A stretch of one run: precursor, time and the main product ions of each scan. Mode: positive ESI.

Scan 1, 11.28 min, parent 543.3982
543.3981 → 59
541.3581 → 100
541.2271 → 3
540.5470 → 4
540.3351 → 9
527.3932 → 6
525.3897 → 5
523.4183 → 4
505.4343 → 4
501.9550 → 3
495.2962 → 4
448.3419 → 3
375.4086 → 4
373.2784 → 3
356.8338 → 5
347.2302 → 4
329.2398 → 5
327.2762 → 3
314.1665 → 3
301.1948 → 3
274.1938 → 4
269.1143 → 3
262.1534 → 9
240.1351 → 3
234.0878 → 3
223.1280 → 3
204.0869 → 4
192.1519 → 3
189.1376 → 4
171.1142 → 6
157.1235 → 4
156.9805 → 3
146.1132 → 3
138.1319 → 4
126.1006 → 5
125.0600 → 4

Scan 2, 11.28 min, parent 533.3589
533.3596 → 100
531.4344 → 36
531.3624 → 10
519.3736 → 5
515.4042 → 5
497.4227 → 4
475.3497 → 5
466.2373 → 5
458.2988 → 5
441.3272 → 7
425.3727 → 6
335.2725 → 6
327.2375 → 4
322.2508 → 6
287.2517 → 8
287.1605 → 6
279.2026 → 7
272.1363 → 4
271.1265 → 4
261.1631 → 5
258.2267 → 5
257.0967 → 5
254.1235 → 6
253.1213 → 63
243.1350 → 5
236.1807 → 5
221.1533 → 13
200.1510 → 5
197.0845 → 5
195.1693 → 5
184.0756 → 5
177.0540 → 5
172.1189 → 7
165.1250 → 6
99.0770 → 5
95.0869 → 8

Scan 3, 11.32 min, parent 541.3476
541.3488 → 100
539.3985 → 18
539.3450 → 9
538.5295 → 7
538.3976 → 17
538.3051 → 7
525.3566 → 5
524.3829 → 4
509.4309 → 4
503.4869 → 7
502.4307 → 5
489.4142 → 5
485.2701 → 4
482.3481 → 9
479.3039 → 4
457.3177 → 4
439.3640 → 4
418.3401 → 6
409.7979 → 6
370.7857 → 4
320.3062 → 8
301.2374 → 5
281.2495 → 5
269.2209 → 6
258.1647 → 5
219.1729 → 4
207.2089 → 6
195.1053 → 4
191.1819 → 6
191.1015 → 4
186.9257 → 5
186.0738 → 11
167.0684 → 4
162.1276 → 5
148.0046 → 5
138.0574 → 6

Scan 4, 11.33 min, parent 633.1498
633.1498 → 100
631.5767 → 1
631.5307 → 3
631.4716 → 4
631.4017 → 3
630.4742 → 3
630.4313 → 1
629.4686 → 3
626.9675 → 1
601.4991 → 1
590.4087 → 1
447.1123 → 1
375.0895 → 1
373.0915 → 2
372.0998 → 2
371.1047 → 1
358.0678 → 2
357.0743 → 2
356.0760 → 1
323.2565 → 1
299.0815 → 2
297.0782 → 1
287.0059 → 1
285.0191 → 1
227.0390 → 2
225.0409 → 1
224.0672 → 1
223.0659 → 1
207.0251 → 2
199.1696 → 1
182.1702 → 1
175.1487 → 1
117.0946 → 1

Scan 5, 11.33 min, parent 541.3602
539.6496 → 22
539.3983 → 52
539.3547 → 64
539.2874 → 22
538.3940 → 51
538.3159 → 100
538.2745 → 34
527.4175 → 21
525.3881 → 53
509.4198 → 21
506.4891 → 21
501.9057 → 26
487.3073 → 21
484.3336 → 28
426.2779 → 22
417.2526 → 21
415.4056 → 26
387.3655 → 28
325.2494 → 21
319.2527 → 25
319.2220 → 49
302.1983 → 22
292.1517 → 27
282.2765 → 39
265.2670 → 43
262.1605 → 28
255.8145 → 28
237.1042 → 20
236.2075 → 25
235.1152 → 22
218.0917 → 22
204.0886 → 20
148.0048 → 28
138.0583 → 21
110.0680 → 21
83.0854 → 29

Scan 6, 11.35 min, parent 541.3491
541.3505 → 100
539.4013 → 12
539.3138 → 13
538.3986 → 19
538.3157 → 10
538.2219 → 5
536.5051 → 6
520.5070 → 4
502.4698 → 3
485.4089 → 3
480.3982 → 4
452.6559 → 4
415.3606 → 5
392.3550 → 3
363.7355 → 3
357.0802 → 3
338.2977 → 4
277.2153 → 3
277.1094 → 4
261.2194 → 4
236.0871 → 4
235.0918 → 3
234.0862 → 4
223.1578 → 3
217.1314 → 3
217.0840 → 3
211.1157 → 3
204.0746 → 5
191.0707 → 3
176.0750 → 4
155.1656 → 3
139.1214 → 5
133.1041 → 5
127.0354 → 4
125.1017 → 6
98.0596 → 5

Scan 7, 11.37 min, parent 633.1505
633.1497 → 100
631.4935 → 7
631.4418 → 5
630.4822 → 4
629.4736 → 3
617.5196 → 2
591.4714 → 1
583.5159 → 1
549.3500 → 1
541.4559 → 1
455.3225 → 1
447.1228 → 1
445.1328 → 2
431.0889 → 1
401.1873 → 1
374.0867 → 1
373.0990 → 4
372.0992 → 2
367.3518 → 1
358.0618 → 1
357.0575 → 2
356.0731 → 1
350.2059 → 1
330.2487 → 1
324.2027 → 1
282.0578 → 2
265.7192 → 1
233.1710 → 1
227.0193 → 1
225.0598 → 2
223.0668 → 4
215.1734 → 1
209.0382 → 1
137.1001 → 1
134.1053 → 1

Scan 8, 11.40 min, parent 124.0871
124.0858 → 100
80.0471 → 4

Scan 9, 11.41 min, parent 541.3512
541.3521 → 100
539.3976 → 6
539.3318 → 5
539.2809 → 5
539.1483 → 4
538.3864 → 4
538.2932 → 7
527.4051 → 3
526.5643 → 4
515.8691 → 3
478.4074 → 4
419.3614 → 3
413.4093 → 3
411.0685 → 4
345.2393 → 4
329.2452 → 3
319.2279 → 4
284.1782 → 3
283.2926 → 4
282.2830 → 3
261.1834 → 3
256.1575 → 4
245.1063 → 4
235.1291 → 4
235.0956 → 7
234.0866 → 24
233.9905 → 4
217.1561 → 5
193.0818 → 3
186.0787 → 4
177.1694 → 3
175.1537 → 4
173.1572 → 3
173.0957 → 3
159.1133 → 3
126.0584 → 4

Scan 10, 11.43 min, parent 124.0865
124.0850 → 100
124.0408 → 27
123.9606 → 4
123.0925 → 8
123.0639 → 4

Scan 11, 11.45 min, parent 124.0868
124.0875 → 100
124.0402 → 20
123.9622 → 5
123.0920 → 15
123.0510 → 4

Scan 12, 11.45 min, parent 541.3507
541.3506 → 100
539.4253 → 2
538.3229 → 1
534.4120 → 1
525.4604 → 2
509.4385 → 2
485.2770 → 2
484.2612 → 2
458.4413 → 2
424.2478 → 1
413.2276 → 3
386.2784 → 2
359.2206 → 2
320.2221 → 2
318.2158 → 2
315.1749 → 2
302.2247 → 1
272.1883 → 3
264.2697 → 1
263.2785 → 2
262.1583 → 2
236.1380 → 1
236.0838 → 2
235.0977 → 5
234.0898 → 14
233.1327 → 2
193.0894 → 2
191.1033 → 1
190.0860 → 2
175.0741 → 4
167.1850 → 2
161.1373 → 3
135.1153 → 2
134.0721 → 2
129.0816 → 3
123.1133 → 2

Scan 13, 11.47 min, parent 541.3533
541.3517 → 100
539.4189 → 5
539.3864 → 5
539.3160 → 2
539.2797 → 2
538.5480 → 2
538.3972 → 4
538.3007 → 3
500.3459 → 2
487.3125 → 4
483.2342 → 1
451.3435 → 1
441.1886 → 2
417.3616 → 2
408.2725 → 1
358.2100 → 3
353.2764 → 2
329.2458 → 2
300.2715 → 2
284.2973 → 2
258.1560 → 1
257.1568 → 2
236.1338 → 2
234.0863 → 25
234.0489 → 2
218.0905 → 2
202.0940 → 1
200.2026 → 2
195.0433 → 2
175.0757 → 5
173.0932 → 2
160.0456 → 2
147.1148 → 1

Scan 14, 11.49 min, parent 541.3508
541.3521 → 100
539.3990 → 8
539.3326 → 3
539.2852 → 2
538.5251 → 1
538.3900 → 3
527.4180 → 2
524.4285 → 2
523.3750 → 1
520.2498 → 2
478.3464 → 1
424.9417 → 2
409.3815 → 1
358.3164 → 2
333.2732 → 2
331.2097 → 1
330.2573 → 2
321.2302 → 3
301.2153 → 2
265.1438 → 2
259.1603 → 1
235.2441 → 2
235.0847 → 2
234.0845 → 20
233.2262 → 2
233.1486 → 2
233.0786 → 6
229.1759 → 3
205.0857 → 2
176.0759 → 2
175.0717 → 6
135.1164 → 2
127.1261 → 2
121.0649 → 2
102.1275 → 2
78.9858 → 1

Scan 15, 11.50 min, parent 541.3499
541.3469 → 100
539.5513 → 4
539.4089 → 9
538.4357 → 2
538.2763 → 3
523.4859 → 2
521.3590 → 4
509.4301 → 2
502.4663 → 2
480.3412 → 2
475.4607 → 2
470.2699 → 2
453.4073 → 2
409.3365 → 2
301.2109 → 2
299.1298 → 2
291.2665 → 2
290.1873 → 2
284.2780 → 3
282.2881 → 3
258.1529 → 3
251.0874 → 3
235.0956 → 10
234.0865 → 24
233.0802 → 6
209.1137 → 2
202.0901 → 4
201.0929 → 2
191.0657 → 2
184.0746 → 2
177.1274 → 2
175.0732 → 3
174.9636 → 3
163.0721 → 3
123.1151 → 2
123.0823 → 2

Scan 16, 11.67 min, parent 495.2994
495.2987 → 100
493.5424 → 2
493.3618 → 2
493.2549 → 2
492.5599 → 1
492.5160 → 1
492.4314 → 1
492.3653 → 2
464.3710 → 1
462.0416 → 1
461.2860 → 1
453.4724 → 1
387.2838 → 4
369.2848 → 1
362.9231 → 1
355.2328 → 1
320.7104 → 3
311.2789 → 1
289.0216 → 1
270.3053 → 2
223.0784 → 1
219.1693 → 1
214.2106 → 1
201.1277 → 1
200.1419 → 1
184.0756 → 2
172.9706 → 2
164.1396 → 1
111.0462 → 2

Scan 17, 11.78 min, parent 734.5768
732.5571 → 28
732.4578 → 2
731.5997 → 2
731.5314 → 6
650.5156 → 2
574.5402 → 2
573.5280 → 18
573.4641 → 2
572.5300 → 33
556.5230 → 2
555.5253 → 5
554.5131 → 10
536.5056 → 3
483.2941 → 2
453.3367 → 2
425.7096 → 1
387.2781 → 1
318.2908 → 2
300.2895 → 8
291.2297 → 2
291.1949 → 2
283.2814 → 4
282.2802 → 15
272.2621 → 3
272.1747 → 1
265.2650 → 2
264.2679 → 4
252.2668 → 2
237.1853 → 1
186.0779 → 2
185.0759 → 8
184.0747 → 100
175.1303 → 2
125.0004 → 2
104.1038 → 2
86.0971 → 3

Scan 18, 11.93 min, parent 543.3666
543.3676 → 100
541.3862 → 20
540.5309 → 12
540.4114 → 7
538.5750 → 3
537.2966 → 3
525.4612 → 4
524.4637 → 5
523.4221 → 3
520.3882 → 4
514.3693 → 3
510.3412 → 4
487.3009 → 5
484.3412 → 4
449.3995 → 6
418.3834 → 4
417.3733 → 3
413.3025 → 5
394.1767 → 5
375.3279 → 4
343.1891 → 4
333.0836 → 4
312.3216 → 5
305.2426 → 5
301.2141 → 3
278.2687 → 6
265.1842 → 5
235.0926 → 9
234.0858 → 11
204.1500 → 7
197.1414 → 8
189.0584 → 4
169.0168 → 3
166.1275 → 7
119.0847 → 5
79.0559 → 6

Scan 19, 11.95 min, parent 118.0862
118.0879 → 100
81.1294 → 5

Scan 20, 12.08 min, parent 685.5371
685.5461 → 100
683.5110 → 15
682.5476 → 3
682.5166 → 3
650.4733 → 3
639.4601 → 3
548.4314 → 3
535.9296 → 3
404.2897 → 4
395.2566 → 3
377.6806 → 4
363.2576 → 3
355.0669 → 4
331.2689 → 8
289.1744 → 3
283.1679 → 4
280.2480 → 3
261.1663 → 3
254.2902 → 4
252.0790 → 3
238.2526 → 3
201.0359 → 3
186.9834 → 3
184.0761 → 4
140.0636 → 3
135.1035 → 5
123.1189 → 3
117.0890 → 3
101.0982 → 4
86.0994 → 3

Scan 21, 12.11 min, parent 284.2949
284.2985 → 100
265.2167 → 13
260.9547 → 5
237.0996 → 10
224.1922 → 8
198.0933 → 9
195.1717 → 10
162.1097 → 10
155.0874 → 8
147.0798 → 10
143.0812 → 9
142.1632 → 11

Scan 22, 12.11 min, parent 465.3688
465.3715 → 100
463.3854 → 16
463.2308 → 5
462.7939 → 9
446.3562 → 7
426.2082 → 6
417.3842 → 6
330.1093 → 6
329.3187 → 4
307.1927 → 5
296.2664 → 6
251.0575 → 6
235.2125 → 4
226.0431 → 4
225.0650 → 6
211.1478 → 6
210.1562 → 6
205.0173 → 9
190.1334 → 7
183.0395 → 3
177.1034 → 3
165.0950 → 6
155.0131 → 6
153.0011 → 4
151.0798 → 5
149.0973 → 6
138.1020 → 14
81.0797 → 6

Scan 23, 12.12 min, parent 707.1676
707.1688 → 100
705.5723 → 1
705.5148 → 2
705.4576 → 1
705.4145 → 1
704.5553 → 1
704.5067 → 1
704.4589 → 1
703.5355 → 2
671.1809 → 1
567.2532 → 1
563.5157 → 1
448.1345 → 1
447.1167 → 2
446.1204 → 2
445.1195 → 2
431.0703 → 1
374.0860 → 1
373.0993 → 3
371.0997 → 2
360.0267 → 1
355.0709 → 1
300.0659 → 2
299.0609 → 1
286.0178 → 1
285.0092 → 1
228.8214 → 1
227.0442 → 1
226.0357 → 1
225.0489 → 1
223.0688 → 1
184.0759 → 4
167.0635 → 1
166.1282 → 1
132.0964 → 1
101.0721 → 1

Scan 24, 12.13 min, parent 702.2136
702.2206 → 19
700.5182 → 23
699.5215 → 44
699.4443 → 15
643.5092 → 13
446.1258 → 27
445.1200 → 62
429.0910 → 33
391.1068 → 14
380.2551 → 16
373.0987 → 42
372.1012 → 18
371.1014 → 87
361.0309 → 24
360.0319 → 20
359.0302 → 68
357.0658 → 14
356.0653 → 16
355.0704 → 100
345.2293 → 15
325.2136 → 29
300.0659 → 22
299.0625 → 44
297.0774 → 15
286.0060 → 12
285.0124 → 20
281.0530 → 27
267.0032 → 16
225.0409 → 76
224.0670 → 16
223.0663 → 73
207.0340 → 13
184.0739 → 76
182.8431 → 12
167.0624 → 17
149.0464 → 15

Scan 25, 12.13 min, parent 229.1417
229.1423 → 100
187.0964 → 12
186.1038 → 8
182.8886 → 5

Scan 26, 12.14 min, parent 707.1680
707.1659 → 100
705.5548 → 3
705.4895 → 3
704.5402 → 4
704.4989 → 3
703.7924 → 1
703.5226 → 3
703.4213 → 1
695.5195 → 1
688.5369 → 1
679.4991 → 1
648.7708 → 1
648.4398 → 2
612.8840 → 1
447.1194 → 2
446.1216 → 1
446.0834 → 1
445.2902 → 1
445.1139 → 2
431.0845 → 2
429.0868 → 1
374.0967 → 2
373.0937 → 2
371.1144 → 2
366.2505 → 1
315.1005 → 2
297.0833 → 1
286.0114 → 1
267.1798 → 1
242.1681 → 1
225.0427 → 2
223.0721 → 2
184.0713 → 7
132.1042 → 1
129.0659 → 1
118.0850 → 1

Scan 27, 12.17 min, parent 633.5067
633.5156 → 65
631.4923 → 100
631.4298 → 17
630.5188 → 19
630.4696 → 34
613.5068 → 10
595.4416 → 9
557.9548 → 8
542.4609 → 15
541.4536 → 25
527.8354 → 12
523.4515 → 12
520.4366 → 9
516.2844 → 8
515.4863 → 12
511.4521 → 12
372.1038 → 10
361.2305 → 12
351.2928 → 8
342.7231 → 9
325.8882 → 7
305.2116 → 10
285.2325 → 8
279.2331 → 10
265.2479 → 7
235.1609 → 9
202.1182 → 9
199.1819 → 7
167.1482 → 8
154.9595 → 8
146.1022 → 7
144.0755 → 7
129.0523 → 8
121.1070 → 14
119.0880 → 8
107.0843 → 8

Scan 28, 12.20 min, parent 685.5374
685.5379 → 100
683.5241 → 16
683.4775 → 5
682.6960 → 4
682.5496 → 6
682.5214 → 4
682.4505 → 4
670.9644 → 3
669.5034 → 4
641.5114 → 4
544.4318 → 3
537.3770 → 3
429.3799 → 3
405.2747 → 4
396.1523 → 3
386.2784 → 3
376.2883 → 4
367.2775 → 5
359.0251 → 4
348.2633 → 3
337.0862 → 4
321.2039 → 5
317.2174 → 3
308.3025 → 3
307.1730 → 4
297.0128 → 3
291.2156 → 3
261.1270 → 3
242.0875 → 3
236.1638 → 3
203.1462 → 3
192.0180 → 5
184.0732 → 10
137.1336 → 4
131.0863 → 4
121.0986 → 4

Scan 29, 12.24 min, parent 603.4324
603.4295 → 69
601.4800 → 100
600.4675 → 37
600.3766 → 8
587.4966 → 14
585.4903 → 13
489.4048 → 16
487.4061 → 9
485.3497 → 6
478.4061 → 7
477.2994 → 6
445.3743 → 6
419.3950 → 7
387.3550 → 7
373.3376 → 7
347.2812 → 7
325.2061 → 6
324.2030 → 34
307.2705 → 16
279.2365 → 12
278.2568 → 6
269.1907 → 7
268.1361 → 8
267.1313 → 13
246.2285 → 7
243.2122 → 6
241.2005 → 6
238.1856 → 7
235.1117 → 8
215.1845 → 6
215.1657 → 6
202.1463 → 6
135.1204 → 6
108.0857 → 8
107.0709 → 8
95.0832 → 6

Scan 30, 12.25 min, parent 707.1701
707.1706 → 100
705.5556 → 17
705.4893 → 35
704.5297 → 24
704.4818 → 13
703.5305 → 26
671.4266 → 8
646.0848 → 11
617.4962 → 9
609.4911 → 8
545.5116 → 14
541.4053 → 11
476.3391 → 9
448.1235 → 12
445.1153 → 13
428.2444 → 13
377.2663 → 9
357.9010 → 9
348.1637 → 8
343.4112 → 8
342.0984 → 9
341.8049 → 10
313.1969 → 8
301.0738 → 9
286.0089 → 11
283.0577 → 10
269.1999 → 17
225.0384 → 11
223.0550 → 17
185.9449 → 8
184.0751 → 58
167.0563 → 8
118.0785 → 9
101.0726 → 9
85.0663 → 10

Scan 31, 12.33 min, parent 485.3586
485.3629 → 100
483.8003 → 3
483.3889 → 13
483.3383 → 11
483.2629 → 6
482.4482 → 6
468.3192 → 3
466.3624 → 8
466.1742 → 5
465.3729 → 3
448.4464 → 9
441.2991 → 9
425.3367 → 6
401.3238 → 5
365.2569 → 3
353.1753 → 4
336.3162 → 4
231.2023 → 4
193.0696 → 5
175.1451 → 5
166.0661 → 9
149.0017 → 5
146.1072 → 10
144.8586 → 6

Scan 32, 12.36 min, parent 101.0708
101.0699 → 100
100.9809 → 10
100.0746 → 5

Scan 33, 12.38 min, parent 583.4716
583.4639 → 100
581.4540 → 43
581.3056 → 4
580.4526 → 4
580.4194 → 7
574.5588 → 5
566.4958 → 7
562.4801 → 5
547.4760 → 4
547.3806 → 5
542.4505 → 5
523.4901 → 6
485.3359 → 5
413.4331 → 6
407.3503 → 7
403.3470 → 6
392.3614 → 5
390.3182 → 5
380.2469 → 5
375.3272 → 7
263.2211 → 5
259.1275 → 7
249.2184 → 5
207.1517 → 5
198.1473 → 5
197.0829 → 7
183.1359 → 5
172.1240 → 6
170.1085 → 5
164.1477 → 5
137.1315 → 5
124.1195 → 5
119.0849 → 9
113.0980 → 5
99.0776 → 4
97.0674 → 6

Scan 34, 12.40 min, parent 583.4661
583.4647 → 100
581.4613 → 21
581.4158 → 26
580.6266 → 4
580.4778 → 4
567.4794 → 4
564.5282 → 5
545.4758 → 6
523.4388 → 10
480.3842 → 4
459.4007 → 6
435.4125 → 6
411.3382 → 4
408.3396 → 4
387.3331 → 4
368.7939 → 4
318.2838 → 5
287.2040 → 6
266.9459 → 5
266.1515 → 5
262.1290 → 4
258.2329 → 4
257.2267 → 4
245.2231 → 5
235.1277 → 14
185.0991 → 4
175.1277 → 5
163.1133 → 5
150.1364 → 4
143.0899 → 7
137.0893 → 6
133.1017 → 7
120.0905 → 4
109.1028 → 4
90.0528 → 4
81.0685 → 5

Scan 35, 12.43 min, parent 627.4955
627.4947 → 100
625.4800 → 63
625.4247 → 9
625.2125 → 1
624.5228 → 2
624.4688 → 6
610.4948 → 3
609.4820 → 4
608.4622 → 1
607.4817 → 1
415.9335 → 1
372.1774 → 1
371.1030 → 1
355.0682 → 1
348.2674 → 2
347.2597 → 1
346.2561 → 2
331.2570 → 2
330.2546 → 1
324.2035 → 1
320.2328 → 2
318.2153 → 1
317.2069 → 1
308.2124 → 1
307.7058 → 1
307.2679 → 1
305.2101 → 1
303.2953 → 1
302.2194 → 2
301.2062 → 1
289.1772 → 1
281.2358 → 1
247.1665 → 1
223.0624 → 1
209.1110 → 1
127.9463 → 1

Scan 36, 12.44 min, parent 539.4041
539.4001 → 100
537.3887 → 44
536.3763 → 10
503.3157 → 12
500.2768 → 19
499.2779 → 24
497.2994 → 10
497.2704 → 10
463.2544 → 9
447.2902 → 13
441.2098 → 8
439.3215 → 12
429.3368 → 10
429.2271 → 9
396.2711 → 9
389.2522 → 14
372.2279 → 8
371.2397 → 21
313.1838 → 8
308.1287 → 12
282.2787 → 16
274.2553 → 8
268.1347 → 8
258.1642 → 19
241.1759 → 9
233.1713 → 11
206.1316 → 10
195.1409 → 10
191.1061 → 12
186.1259 → 10
181.1147 → 8
175.1278 → 20
173.0961 → 15
137.1136 → 11
131.0846 → 10
121.0971 → 8

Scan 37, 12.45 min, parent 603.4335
603.4395 → 83
601.4821 → 100
600.4651 → 27
600.0703 → 6
599.4814 → 6
589.5048 → 6
588.5037 → 10
587.4831 → 13
585.4811 → 11
583.4720 → 12
570.5025 → 6
509.4956 → 6
491.3973 → 6
489.4027 → 8
389.3519 → 6
325.2126 → 9
324.2046 → 21
319.2631 → 7
311.2781 → 6
307.2657 → 7
305.2520 → 8
279.2357 → 11
267.1387 → 22
261.2659 → 6
261.2110 → 7
213.0893 → 8
197.1310 → 6
191.1859 → 6
185.0480 → 6
166.1643 → 6
159.1232 → 8
147.1181 → 6
143.0943 → 6
130.0878 → 8
107.0885 → 6
95.0912 → 6

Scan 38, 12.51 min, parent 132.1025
132.1037 → 88
126.9663 → 8
97.0102 → 8
87.0967 → 7
86.0956 → 100

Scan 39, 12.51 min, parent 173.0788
173.0775 → 100
131.0883 → 12
130.0608 → 8
128.0461 → 5
82.0517 → 10

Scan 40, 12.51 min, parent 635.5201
635.5118 → 95
633.5046 → 100
633.4503 → 23
633.1529 → 39
632.4944 → 82
632.4529 → 24
617.5361 → 16
615.5373 → 14
598.4921 → 11
545.4807 → 15
544.4764 → 28
543.4704 → 46
526.4672 → 14
525.4637 → 68
524.4540 → 13
516.4864 → 10
515.4946 → 14
332.2854 → 11
328.2410 → 14
324.2034 → 13
317.2458 → 23
314.3290 → 11
301.2200 → 12
299.2367 → 10
279.2336 → 58
265.2414 → 10
249.2149 → 13
223.1839 → 11
215.1721 → 15
187.1512 → 11
180.1193 → 13
163.1505 → 10
148.0165 → 11
123.1152 → 12
95.0849 → 11
87.0458 → 11

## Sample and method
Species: Mus musculus
MS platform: maXis
Preparation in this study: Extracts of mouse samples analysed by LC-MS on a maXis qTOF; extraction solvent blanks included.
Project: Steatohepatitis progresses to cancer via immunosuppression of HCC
